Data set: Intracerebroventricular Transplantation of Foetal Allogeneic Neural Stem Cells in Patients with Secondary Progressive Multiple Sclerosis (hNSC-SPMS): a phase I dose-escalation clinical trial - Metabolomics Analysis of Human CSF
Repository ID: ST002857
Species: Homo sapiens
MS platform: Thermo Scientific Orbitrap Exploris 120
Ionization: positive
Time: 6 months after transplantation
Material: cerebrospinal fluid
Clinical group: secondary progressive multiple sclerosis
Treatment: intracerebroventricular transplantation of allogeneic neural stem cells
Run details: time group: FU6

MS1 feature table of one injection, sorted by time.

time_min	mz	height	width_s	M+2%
3.80	78.9990	2.9e5	1	-
3.80	114.5585	2.6e5	2	-
3.80	83.5359	2.4e5	2	-
3.80	83.0376	2.4e5	2	-
3.80	113.5280	2.1e5	2	-
3.80	307.8998	2.1e5	1	-
3.80	132.0322	1.9e5	1	-
3.80	391.0912	1.7e5	2	-
3.80	480.1574	1.1e5	2	-
3.80	289.8892	7.1e5	2	-
3.80	100.0141	7.1e5	3	-
3.80	101.5090	6.7e5	2	-
3.80	327.9185	6.7e5	1	-
3.80	133.5301	5.0e5	2	-
3.80	142.9912	5.0e5	2	-
3.80	119.5280	5.0e5	2	-
3.80	203.0218	4.4e5	4	-
3.80	183.9822	4.3e5	4	-
3.80	143.9809	3.8e5	2	-
3.80	421.7716	3.8e5	3	-
3.80	161.9696	3.7e5	3	-
3.80	118.0294	3.7e5	2	-
3.80	145.9544	3.6e5	2	-
3.80	188.0001	3.6e5	1	-
3.80	92.5036	3.6e5	1	-
3.80	200.9724	3.6e5	7	-
3.80	113.5185	3.3e5	2	-
3.80	157.9885	3.3e5	2	-
3.80	130.0350	3.2e5	2	-
3.80	228.0076	3.2e5	2	-
3.80	208.0152	3.1e5	1	-
3.80	120.5257	2.8e5	3	-
3.80	204.0203	2.6e5	1	-
3.80	261.4653	2.5e5	6	-
3.80	92.0062	2.1e5	3	-
3.80	68.4951	2.1e5	2	-
3.80	788.6172	2.1e5	3	-
3.80	101.0103	1.7e5	4	-
3.81	433.2977	7.6e5	3	-
3.81	102.5358	6.6e5	2	-
3.81	167.9864	6.3e5	2	-
3.81	271.9165	5.5e5	3	-
3.81	117.9597	5.4e5	6	-
3.81	184.4854	5.1e5	3	-
3.81	326.9201	4.9e5	4	-
3.81	226.0121	4.8e5	2	-
3.81	259.0285	4.6e5	4	-
3.81	333.0474	4.1e5	5	-
3.81	185.9969	3.9e5	3	-
3.81	407.7558	3.2e5	3	-
3.81	420.7916	3.2e5	3	-
3.81	120.0256	3.1e5	2	-
3.81	155.9874	3.1e5	4	-
3.81	133.0328	3.1e5	1	-
3.81	122.9637	3.0e5	1	-
3.81	108.5178	2.8e5	2	-
3.81	314.8498	2.7e5	2	-
3.81	161.9952	2.7e5	3	-
3.81	400.7664	2.1e5	1	-
3.81	143.9968	2.1e5	3	-
3.81	69.9937	2.0e5	4	-
3.81	147.9705	1.8e5	4	-
3.81	119.5174	1.8e5	4	-
3.81	409.8201	1.7e5	2	-
3.81	137.0000	1.4e5	2	-
3.81	406.3381	1.3e5	4	-
3.81	413.2667	1.2e5	3	-
3.81	130.9785	1.2e5	2	-
3.81	114.9672	7.2e5	5	-
3.81	297.8799	7.2e5	2	-
3.81	114.5189	5.9e5	2	-
3.81	115.5162	5.5e5	2	-
3.81	167.9634	5.4e5	2	-
3.81	112.5167	4.0e5	2	-
3.81	629.1954	4.0e5	9	-
3.81	139.0410	3.9e5	3	-
3.81	299.8789	3.6e5	2	-
3.81	175.4918	3.6e5	3	-
3.81	313.8937	3.5e5	2	-
3.81	157.9738	3.1e5	4	-
3.81	193.9772	3.0e5	4	-
3.81	169.9602	2.8e5	2	-
3.81	249.5930	2.5e5	2	-
3.81	169.0059	2.4e5	4	-
3.81	427.2979	2.4e5	3	-
3.81	119.5139	2.4e5	4	-
3.81	107.5176	2.2e5	5	-
3.81	128.9509	2.1e5	4	-
3.81	104.0306	2.1e5	2	-
3.81	206.0176	1.9e5	4	-
3.81	95.0042	1.7e5	3	-
3.81	69.4945	1.4e5	2	-
3.82	130.9583	5.0e5	2	-
3.82	95.0030	4.9e5	1	-
3.82	107.0200	4.8e5	4	-
3.82	213.0113	3.8e5	2	-
3.82	104.0084	3.7e5	3	-
3.82	131.0218	3.6e5	4	-
3.82	116.5167	3.5e5	2	-
3.82	103.0110	3.0e5	4	-
